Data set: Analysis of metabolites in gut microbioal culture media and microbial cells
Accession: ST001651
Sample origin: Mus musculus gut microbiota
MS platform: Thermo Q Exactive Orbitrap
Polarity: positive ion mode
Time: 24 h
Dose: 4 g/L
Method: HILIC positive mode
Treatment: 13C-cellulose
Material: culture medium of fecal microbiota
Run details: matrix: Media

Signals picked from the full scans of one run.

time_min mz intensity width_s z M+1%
1.99 449.148 6.2e5 6 - -
1.99 357.341 5.9e5 6 - -
1.99 300.320 5.9e5 7 - -
1.99 225.221 5.6e5 9 - -
1.99 321.242 5.5e5 7 - -
1.99 345.340 5.1e5 10 - -
1.99 483.411 5.0e5 6 - -
2.02 378.371 4.5e6 10 - -
2.02 279.232 4.2e6 13 1 17
2.02 380.386 3.1e6 11 - -
2.02 376.355 2.6e6 9 - -
2.02 373.308 2.4e6 11 - -
2.02 255.232 2.2e6 11 - -
2.02 260.168 2.2e6 11 - -
2.02 271.285 1.8e6 11 - -
2.02 330.313 1.8e6 11 - -
2.02 377.367 1.7e6 10 - -
2.02 374.339 1.3e6 13 - -
2.02 167.034 1.2e6 7 - -
2.02 239.232 1.2e6 13 - -
2.02 379.383 1.1e6 9 - -
2.02 416.227 8.6e5 9 - -
2.02 626.211 8.6e5 11 - -
2.02 372.323 8.5e5 13 - -
2.02 272.222 7.9e5 9 - -
2.02 372.304 7.1e5 7 - -
2.02 377.231 6.4e5 6 - -
2.02 262.283 6.4e5 11 - -
2.02 371.292 5.9e5 9 - -
2.02 313.260 5.5e5 7 - -
2.02 265.143 5.3e5 6 - -
2.02 343.325 4.8e5 9 - -
2.02 373.336 4.5e5 6 - -
2.04 310.268 5.5e6 14 - -
2.04 280.294 4.6e6 11 - -
2.04 350.339 4.5e6 10 - -
2.04 654.331 4.3e6 13 1 33
2.04 313.295 3.7e6 13 - -
2.04 263.286 2.7e6 11 - -
2.04 538.143 2.6e6 10 1 42
